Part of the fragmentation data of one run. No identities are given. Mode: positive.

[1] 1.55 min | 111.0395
(77.9924 44),(78.9303 60),(79.0134 58),(83.0132 43),(87.0031 63),(88.0057 61),(88.0225 58),(91.0069 9),(97.0015 44),(97.0288 53),(99.0151 68),(99.9939 12),(100.0157 100),(100.0337 58),(102.0341 54),(109.0233 66)

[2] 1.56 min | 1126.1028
(146.0590 52),(159.0886 23),(188.0720 36),(205.0981 100),(206.1009 79),(209.0783 22),(321.9253 25),(396.9343 28),(431.9485 22),(441.9828 23),(513.8914 22),(580.4800 31),(586.4747 34),(596.3918 22),(716.9128 22),(901.9971 23),(922.0058 55),(923.0114 45)

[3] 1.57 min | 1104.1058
(135.0665 14),(143.1046 13),(181.0687 11),(183.0721 12),(183.0991 100),(183.8026 9),(184.1018 32),(185.1027 10),(396.9975 9),(453.9536 13),(537.7021 10),(633.9816 11),(698.6039 13),(716.4542 11),(779.9197 12),(808.0082 9),(944.0085 32),(945.0027 10)

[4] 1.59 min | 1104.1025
(157.0892 7),(176.9760 5),(180.0872 5),(181.0821 6),(182.0851 5),(183.1004 100),(184.1060 17),(249.0564 6),(546.0970 6),(589.9788 5),(644.6295 6),(699.9092 7),(740.8217 5),(744.6563 5),(789.9786 5),(904.1917 5),(944.0080 12),(1098.9684 5)

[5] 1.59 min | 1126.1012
(188.0729 100),(205.0998 79),(206.0974 27),(207.1087 22),(207.1288 22),(209.0811 21),(533.4465 23),(626.0988 24),(710.6914 35),(789.9616 23),(838.4828 27),(922.0130 63),(943.9649 22),(944.0008 23),(964.0127 22),(976.5165 25),(1008.7638 23),(1071.6415 35)

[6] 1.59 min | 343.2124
(163.0794 34),(164.0798 42),(168.9386 27),(176.0268 36),(183.1002 100),(185.1054 31),(197.0379 32),(199.0460 36),(215.8663 28),(241.0499 38),(244.8842 35),(248.0461 33),(273.9695 29),(297.0266 31),(315.1056 29),(321.1971 30),(324.2253 25),(341.2699 26)

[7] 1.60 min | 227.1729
(84.0460 67),(84.9629 55),(86.0977 52),(97.1014 72),(114.0893 54),(116.9746 53),(138.0878 71),(143.9615 84),(145.9350 55),(145.9590 96),(163.9626 55),(179.9778 58),(183.1105 100),(184.9348 63),(184.9944 57),(189.0661 62),(203.0049 63),(215.0688 74)

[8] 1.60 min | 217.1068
(80.9463 29),(125.9867 35),(127.9261 21),(134.0000 29),(144.0012 37),(144.0872 34),(153.0890 25),(157.0867 25),(158.0510 12),(175.0827 27),(176.1324 28),(183.0990 29),(184.0752 39),(186.0923 32),(191.0636 30),(193.1351 36),(199.0685 36),(217.1036 100)

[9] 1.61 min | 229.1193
(84.0409 21),(109.1001 22),(118.0896 18),(125.0967 19),(145.9481 32),(149.0570 21),(153.0521 19),(163.9427 36),(176.0030 28),(182.9994 20),(183.1154 67),(185.1217 19),(188.9020 21),(203.0191 24),(211.1106 24),(212.9550 19),(216.0681 26),(229.1193 100)

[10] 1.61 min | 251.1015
(136.0815 86),(137.0723 70),(149.0966 86),(165.9743 86),(172.0883 57),(179.0072 46),(184.9998 16),(190.8656 10),(199.1415 27),(207.0285 76),(210.9385 79),(229.0474 100),(229.0865 76),(229.9972 78),(231.9723 73),(232.0749 57),(233.1169 73),(233.1803 48)

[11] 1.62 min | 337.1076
(95.0861 79),(120.0642 88),(121.0388 77),(153.0545 98),(181.0741 94),(183.1125 70),(202.0023 9),(225.1095 100),(239.0487 48),(251.8754 58),(271.0161 58),(272.9131 70),(289.1122 44),(293.0442 18),(297.1330 39),(300.0424 64),(313.2430 59)

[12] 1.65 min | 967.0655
(220.9340 26),(250.9162 27),(415.6713 19),(436.0406 29),(454.9466 29),(471.9811 23),(542.8836 19),(590.9897 25),(623.4625 25),(626.1937 23),(717.9257 24),(745.5042 19),(776.6221 26),(777.0381 22),(912.0607 26),(922.0129 100),(923.0237 50),(962.9424 23)

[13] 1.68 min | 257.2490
(89.0637 39),(95.0493 44),(97.0642 36),(101.0614 40),(103.0781 29),(129.0564 33),(139.1070 33),(143.9988 26),(158.9782 33),(163.0820 30),(167.0658 25),(168.9774 27),(194.0323 22),(196.0669 26),(197.0798 37),(215.1564 34),(237.1142 26),(257.2523 100)

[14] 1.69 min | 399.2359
(113.0898 81),(127.0094 97),(129.0632 69),(219.0624 66),(241.0469 91),(257.0534 100),(261.0478 75),(268.8287 84),(295.8788 90),(303.0976 72),(313.1973 63),(313.3488 64),(331.2148 66),(332.0049 69),(335.1782 79),(353.2023 73),(382.2238 78),(392.2061 76)

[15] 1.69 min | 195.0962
(84.9575 38),(116.0080 19),(135.0550 42),(135.9678 28),(136.0726 100),(153.9447 37),(159.0660 19),(162.9804 47),(171.0638 52),(172.9719 29),(177.0184 36)

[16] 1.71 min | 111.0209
(77.9977 56),(79.0152 54),(87.0034 100),(88.0038 48),(88.0216 69),(89.0017 52),(91.0259 44),(91.0866 18),(97.0132 52),(97.0309 58),(97.9525 44),(98.0092 53),(99.0129 90),(99.8924 15),(100.0138 57),(100.9434 44),(102.0343 58),(102.9670 11)

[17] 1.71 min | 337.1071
(152.9856 31),(157.9960 34),(201.0107 51),(204.0555 44),(243.0471 31),(253.0423 30),(291.0783 31),(295.1877 53),(297.0061 41),(297.0988 54),(301.2088 38),(311.1859 28),(313.2079 37),(335.1361 58),(335.1855 27),(335.2219 28),(335.2766 30),(337.1028 100)

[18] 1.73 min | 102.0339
(79.0163 59),(81.0664 10),(84.9584 18),(87.0040 14),(88.0228 100),(91.0222 13),(97.0282 50),(98.0254 12),(99.8844 6),(100.0297 27),(100.0734 3),(100.1352 4)

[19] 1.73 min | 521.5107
(186.0353 52),(205.1002 59),(252.0366 53),(267.1508 74),(293.1754 51),(295.1945 52),(299.9562 46),(307.0500 55),(359.0763 45),(369.2085 45),(413.9040 45),(416.0161 53),(453.4026 48),(454.9315 54),(489.4736 45),(498.4963 94),(507.4901 100),(519.2196 50)

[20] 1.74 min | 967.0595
(158.9606 21),(303.1946 21),(328.9720 27),(346.9168 24),(441.9826 25),(455.9276 23),(460.4987 33),(484.9711 37),(498.7640 21),(605.0057 21),(643.1398 23),(759.9790 22),(792.5259 37),(830.7325 26),(922.0045 100),(922.1296 30),(923.0220 30),(940.9921 20)

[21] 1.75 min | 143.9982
(83.0894 13),(84.9586 91),(93.0440 18),(97.1015 43),(97.9880 38),(98.9894 26),(104.0071 31),(116.9488 33),(118.9655 38),(121.9668 31),(122.0204 16),(125.9887 78),(126.9896 33),(142.0566 100),(143.9997 28)

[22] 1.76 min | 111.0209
(83.0005 28),(87.0022 34),(88.0199 61),(90.0109 28),(95.9712 23),(97.0113 32),(99.0121 100),(100.0157 25),(100.9694 5),(101.8894 9),(105.0168 24)

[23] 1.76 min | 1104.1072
(181.0830 48),(182.0891 14),(183.1003 100),(184.1060 15),(283.1001 15),(465.3847 16),(486.2957 19),(565.9615 15),(607.3235 12),(614.6287 17),(648.3641 15),(805.3179 12),(807.7935 12),(869.4924 13),(923.0021 16),(943.9797 24),(944.0901 19),(1041.9552 16)

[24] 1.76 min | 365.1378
(174.8801 42),(183.1018 32),(194.8760 35),(235.0836 38),(238.7627 32),(254.9359 38),(267.0110 40),(313.2114 25),(315.1693 27),(322.8686 27),(338.9966 45),(339.1798 30),(341.1730 27),(342.1626 32),(342.2104 45),(347.0986 31),(356.2084 38),(365.1339 100)

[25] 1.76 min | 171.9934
(87.0820 59),(106.9633 58),(109.0607 54),(109.1043 49),(110.0147 53),(114.0878 59),(125.9868 50),(129.9776 51),(131.9461 51),(132.0051 100),(135.0850 58),(148.0213 65),(148.0373 62),(150.0134 55),(153.1260 51),(154.9687 73),(155.1048 49),(163.0490 65)

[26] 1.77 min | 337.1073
(139.0554 61),(170.9962 63),(213.0480 57),(239.0857 85),(240.0715 65),(262.9968 49),(289.0243 53),(289.0480 75),(292.9182 59),(296.8895 64),(308.0691 63),(311.1943 68),(312.2365 100),(315.1728 81),(317.9453 57),(331.1278 65),(331.6858 67),(335.2109 80)

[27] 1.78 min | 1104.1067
(181.0849 38),(181.1170 10),(182.0879 13),(183.0981 100),(184.0990 11),(184.1074 9),(184.1134 11),(201.1067 14),(302.9486 10),(371.9862 14),(581.1705 11),(635.9677 10),(713.4744 10),(854.9120 12),(922.0289 12),(943.9819 23),(944.0236 19),(1017.0425 9)

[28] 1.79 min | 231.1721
(113.1322 22),(118.0858 29),(126.1004 22),(136.9163 21),(143.9917 20),(149.1404 23),(167.0658 25),(175.1144 28),(185.1677 29),(188.9758 22),(190.9866 24),(195.0372 27),(195.9332 25),(198.1317 21),(207.1389 30),(212.2296 25),(216.1471 41),(231.1725 100)

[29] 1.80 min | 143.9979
(84.9591 100),(85.0639 50),(88.9116 42),(89.0618 56),(92.0235 60),(97.9939 46),(100.0316 48),(104.0117 44),(111.0797 47),(115.0603 52),(117.9751 46),(122.0195 83),(125.0967 32),(125.9840 58),(126.0065 54),(134.0115 58),(142.0590 65),(143.9964 50)

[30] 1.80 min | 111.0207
(79.0176 52),(87.0040 68),(88.0037 44),(88.0217 100),(90.0109 56),(96.0122 49),(97.0054 47),(97.0230 51),(99.0131 60),(99.9049 20),(100.0125 27),(100.0330 54),(100.9214 29),(101.0114 48),(107.0127 41),(108.9609 25),(108.9858 26),(109.0024 46)

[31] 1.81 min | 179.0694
(111.9688 34),(132.0139 30),(143.0998 28),(147.0261 41),(150.0118 16),(150.0922 35),(168.0370 47),(179.0677 100)

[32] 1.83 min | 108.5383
(87.0031 46),(87.5078 51),(87.7258 4),(97.5157 34),(98.0155 41),(98.5126 100),(99.5088 27),(99.5308 45)

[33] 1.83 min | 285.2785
(109.1022 56),(123.1234 50),(139.0060 34),(165.0960 37),(185.1460 50),(205.0744 38),(217.0727 36),(238.0128 41),(239.1497 100),(240.1546 35),(250.9476 53),(261.9488 37),(265.0308 38),(269.0668 35),(270.1060 38),(276.9919 40),(283.1435 35),(285.2762 52)

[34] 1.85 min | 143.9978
(83.0930 42),(84.9606 100),(99.0784 32),(104.0109 37),(107.0806 34),(115.9650 24),(124.0504 40),(125.9870 43),(143.9958 81)

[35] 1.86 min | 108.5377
(77.9977 22),(87.0021 37),(95.2414 27),(97.5137 38),(98.5117 100),(100.0137 25),(100.5119 25)

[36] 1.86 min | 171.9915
(86.0173 29),(95.0997 24),(97.9938 22),(116.0015 22),(125.0922 31),(130.0115 25),(130.9693 30),(132.0070 100),(134.9439 22),(135.9306 29),(137.0559 17),(139.0275 26),(150.0138 25),(155.0702 17),(155.1098 28),(159.0408 24),(163.0133 19),(169.0498 40)

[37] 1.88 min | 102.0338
(79.0178 27),(84.9598 27),(88.0228 100),(91.0277 39),(97.0287 41),(99.9142 10),(100.0336 36)

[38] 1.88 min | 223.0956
(101.1114 46),(139.9862 43),(141.9583 70),(177.0964 39),(180.9988 34),(182.9846 65),(183.0290 40),(184.0157 37),(189.1071 38),(189.1290 41),(202.1409 33),(204.0952 38),(205.1143 32),(210.0750 42),(210.1096 38),(211.0685 35),(212.0382 32),(223.0964 100)

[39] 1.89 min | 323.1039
(136.0722 23),(159.0308 23),(171.0352 23),(187.0300 22),(189.0408 48),(201.1687 30),(207.0549 43),(211.9861 27),(231.0578 23),(233.0684 46),(243.9321 28),(255.0788 23),(271.1799 23),(277.0948 100),(283.9244 24),(295.1048 22),(301.0775 23),(323.0996 31)

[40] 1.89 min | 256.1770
(89.0561 26),(97.1014 21),(103.0761 22),(125.0032 21),(133.0892 59),(139.0506 27),(163.0896 27),(171.1419 23),(189.0415 22),(196.9122 20),(202.0928 23),(215.0542 31),(222.0387 22),(227.0608 25),(235.0766 27),(239.1490 100),(240.1477 48),(249.0533 22)

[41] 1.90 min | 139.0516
(95.0532 14),(100.9895 11),(104.0300 18),(105.0678 11),(112.9375 7),(113.0327 9),(116.9789 15),(117.0370 28),(119.0045 11),(121.9931 13),(124.0482 19),(126.0451 19),(127.8451 3),(135.0549 6),(139.0521 100)

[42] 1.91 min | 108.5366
(79.0152 100),(81.9774 93),(87.0021 76),(96.0083 94),(97.0250 94)

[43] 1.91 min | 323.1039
(139.0460 16),(145.0121 13),(163.0233 12),(189.0428 24),(190.0471 13),(207.0515 24),(212.0702 13),(221.0227 12),(231.0488 19),(233.0698 31),(233.9864 15),(234.0930 11),(251.0833 21),(253.1025 16),(277.0963 100),(278.0974 21),(279.1060 13),(323.1044 22)

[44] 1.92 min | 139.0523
(93.0286 3),(95.0501 14),(101.0020 12),(108.0798 8),(109.0399 13),(113.0348 13),(115.0433 15),(117.0401 28),(121.0301 23),(125.0344 12),(126.0473 17),(126.9354 3),(130.1008 1),(137.0327 4),(139.0515 100)

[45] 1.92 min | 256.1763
(83.0858 12),(89.0591 26),(97.0995 14),(101.0614 13),(133.0817 12),(143.1070 11),(178.1137 17),(186.9241 14),(193.7691 13),(203.0645 13),(212.0238 15),(216.0565 14),(217.0464 13),(219.1331 12),(221.1351 15),(239.1487 100),(240.0992 16),(241.1505 15)

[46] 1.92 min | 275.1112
(100.9874 10),(136.0072 9),(159.0936 9),(176.8940 12),(185.0973 9),(187.0302 13),(192.9416 10),(193.1186 10),(210.1040 17),(214.0776 17),(215.0922 16),(217.1109 12),(222.9798 10),(229.9942 15),(230.0727 13),(233.1135 15),(245.0307 15),(275.1094 100)

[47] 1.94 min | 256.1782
(95.0921 14),(111.0840 20),(127.1486 12),(133.0849 53),(139.0508 18),(153.1359 11),(163.1610 12),(165.0041 13),(172.1407 15),(173.9708 17),(177.1143 14),(184.0781 22),(195.1245 23),(209.0295 13),(221.1501 13),(233.1319 16),(239.1486 100),(240.1578 37)

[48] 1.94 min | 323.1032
(105.0679 10),(159.0310 9),(189.0434 9),(207.0503 19),(222.0329 8),(225.1338 9),(233.0689 28),(241.1429 10),(251.0827 20),(254.9647 10),(277.0981 100),(279.0113 8),(279.0951 11),(289.2174 9),(297.1607 10),(299.0438 12),(302.0558 8),(323.0995 21)

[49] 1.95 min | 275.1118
(99.9860 9),(111.0400 9),(138.8303 12),(145.0133 9),(167.0222 11),(210.0061 10),(212.2095 10),(217.1031 13),(219.0508 10),(221.0524 9),(226.0575 10),(244.2340 14),(247.1069 14),(249.0301 9),(259.1126 11),(265.0537 9),(265.1024 9),(275.1103 100)

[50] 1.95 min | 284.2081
(85.0988 54),(89.0574 68),(111.0630 64),(111.1155 54),(133.0858 88),(155.1101 46),(165.0757 49),(165.9975 65),(178.1218 53),(184.0862 46),(195.1819 49),(229.1350 53),(232.0241 43),(234.0627 46),(238.1482 57),(238.2557 47),(239.1489 100),(256.0813 53)

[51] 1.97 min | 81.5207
(79.0180 100)

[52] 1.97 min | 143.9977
(84.9589 100),(102.9650 29),(104.0097 31),(109.0648 42),(122.0240 36),(125.0945 40),(125.9887 27),(127.0453 28),(138.9944 28),(141.0551 31),(143.9949 53)

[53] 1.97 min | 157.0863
(98.9775 29),(111.0819 33),(117.0112 31),(125.0010 21),(131.8410 4),(137.9920 34),(138.0317 12),(139.9910 25),(145.0539 39),(146.0384 32),(154.0583 40),(157.0855 100)

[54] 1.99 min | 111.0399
(78.0014 48),(78.0504 5),(79.0192 100),(79.0771 16),(88.0247 41),(90.0033 17),(91.0277 46),(91.9529 12),(99.0132 52),(99.9520 60),(100.0103 39),(100.0376 47),(106.0083 46),(108.0777 13),(109.0211 37),(109.0440 43),(111.0398 52)

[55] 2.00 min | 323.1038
(172.9980 40),(185.9348 36),(205.0630 34),(215.1037 50),(233.0658 49),(234.0791 33),(238.0589 31),(258.9457 34),(265.1344 33),(277.0944 100),(277.1277 42),(278.0854 32),(291.0782 29),(291.1189 30),(299.1157 31),(314.1982 34),(321.1524 62),(323.1081 29)

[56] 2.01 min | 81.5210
(79.0168 100)

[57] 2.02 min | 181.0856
(84.0755 35),(97.9899 78),(113.9677 77),(117.0736 100),(121.9645 91),(126.9936 50),(127.0228 64),(130.0485 54),(136.1140 60),(141.9595 54),(149.0456 59),(159.9683 80),(163.9600 17),(166.9809 70)

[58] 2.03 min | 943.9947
(365.1130 11),(433.5176 10),(439.2006 10),(442.1418 7),(442.9918 10),(467.1295 8),(583.9520 10),(601.1791 8),(656.6763 11),(665.5084 8),(748.7137 9),(750.9481 7),(774.0453 7),(790.0182 7),(790.9918 7),(887.5311 13),(905.8027 9),(943.9927 100)

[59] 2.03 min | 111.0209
(77.9960 38),(79.0188 48),(86.9409 45),(87.0035 51),(88.0094 48),(88.0224 82),(89.0994 35),(96.0142 61),(97.0273 51),(99.0137 62),(99.9620 46),(100.0126 100),(100.0317 19),(100.0815 11),(106.0125 39),(106.0309 43),(108.9443 14),(109.0191 44)

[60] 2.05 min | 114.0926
(88.0262 7),(94.0044 9),(94.0430 10),(97.0662 8),(103.0135 5),(110.9750 9),(114.0921 100)

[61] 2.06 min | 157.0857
(81.0162 17),(105.0332 13),(106.9902 19),(113.9657 16),(123.9619 26),(128.0163 19),(140.0735 24),(141.0892 46),(142.0425 26),(147.0552 28),(154.0386 22),(157.0847 100)

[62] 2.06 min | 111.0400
(79.0209 68),(87.0050 43),(88.0021 58),(88.0237 87),(88.0505 38),(89.0074 55),(90.0072 43),(93.9639 12),(96.0103 100),(97.0094 51),(97.0304 51),(97.9939 32),(99.0139 73),(100.0118 62),(100.0317 48),(105.0189 45),(107.0128 55),(109.0171 45)

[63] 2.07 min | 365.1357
(164.1054 35),(167.0299 45),(173.0139 35),(179.0846 36),(181.0475 35),(195.0929 37),(207.0287 40),(218.8711 35),(222.0566 47),(223.1226 41),(232.9586 44),(235.0258 35),(275.0777 38),(303.1461 100),(319.1283 32),(341.1621 32),(363.1656 68),(365.1331 75)

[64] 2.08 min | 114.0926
(87.0411 2),(93.0305 3),(96.9936 8),(98.0687 8),(100.0316 12),(102.0079 11),(110.9707 8),(114.0907 100)

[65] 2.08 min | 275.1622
(84.0828 33),(119.0848 28),(126.0579 33),(129.0653 28),(130.0508 28),(135.0804 29),(147.0746 34),(148.9436 35),(173.0792 29),(180.0739 35),(197.1272 32),(215.1417 30),(230.1390 30),(233.0739 32),(235.0042 29),(256.1575 28),(257.1506 100),(262.0809 39)

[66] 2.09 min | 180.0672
(95.9712 32),(96.9701 27),(98.0431 46),(105.0362 100),(106.9756 15),(115.9672 38),(131.0924 38),(138.0433 33),(140.9533 38),(141.0573 44),(144.0203 16),(154.0953 50),(158.0535 16),(158.1811 9),(163.0744 14),(168.0370 35),(169.0602 47),(180.0697 63)

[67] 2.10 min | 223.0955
(81.0753 3),(97.1014 3),(142.9641 4),(152.9486 4),(159.9709 4),(166.0486 4),(168.1143 4),(171.0325 4),(172.9561 3),(173.9889 4),(183.1004 3),(186.0380 4),(200.9768 3),(202.0249 5),(207.2032 4),(214.0833 4),(218.9563 4),(223.0939 100)

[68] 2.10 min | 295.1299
(119.0501 42),(120.0844 100),(127.0856 34),(132.1015 33),(136.0782 49),(139.0389 38),(145.0946 43),(150.0580 33),(163.0387 43),(167.0992 40),(169.0601 44),(205.1029 35),(220.9663 34),(225.8837 32),(253.0453 43),(255.0438 38),(278.1046 35),(295.1327 79)

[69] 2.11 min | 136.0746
(117.9560 44),(124.9876 38),(127.9486 53),(136.0736 100)

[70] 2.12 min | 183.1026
(83.0549 28),(93.0683 25),(95.0853 24),(97.9659 35),(111.0848 23),(123.0505 22),(123.0805 35),(127.9803 21),(130.0486 27),(139.0553 23),(141.9582 76),(142.9832 26),(152.0491 22),(159.9733 49),(161.9661 36),(165.0908 23),(166.0925 22),(183.1017 100)

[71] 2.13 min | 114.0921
(97.9899 6),(102.0059 9),(114.0926 100)

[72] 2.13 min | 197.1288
(93.0697 14),(124.1091 15),(137.0607 14),(139.0647 13),(142.0898 11),(144.0848 16),(153.0422 10),(160.9895 14),(169.0679 17),(172.9824 13),(177.9490 14),(178.0685 19),(179.1111 10),(181.0500 13),(181.1061 12),(185.0837 13),(187.1255 14),(197.1281 100)

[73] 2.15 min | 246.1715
(85.0305 14),(85.0657 10),(86.0931 23),(99.0825 10),(103.0700 10),(132.0316 33),(144.1093 12),(145.0684 12),(165.0935 12),(177.0767 12),(187.0953 18),(200.1249 11),(214.1330 13),(220.0503 11),(227.0638 10),(229.1137 10),(237.9853 10),(246.1709 100)

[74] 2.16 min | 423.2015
(97.0603 33),(100.0436 36),(123.0429 36),(139.0420 100),(142.0495 43),(144.1015 36),(149.0481 33),(161.1259 32),(199.0320 32),(223.0953 75),(223.1284 36),(224.0956 52),(225.1088 57),(271.0522 34),(291.0866 46),(295.1893 36),(336.1189 33),(383.1037 32)

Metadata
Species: Homo sapiens
MS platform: maXis
Extract: ethanol-water (1:1)
Time: 4 months after first collection (Time2)
Material: hand skin swab
Method: maXis Impact, ESI positive
Title: Trace detection 10 volunteers 4 months later Time2
Repository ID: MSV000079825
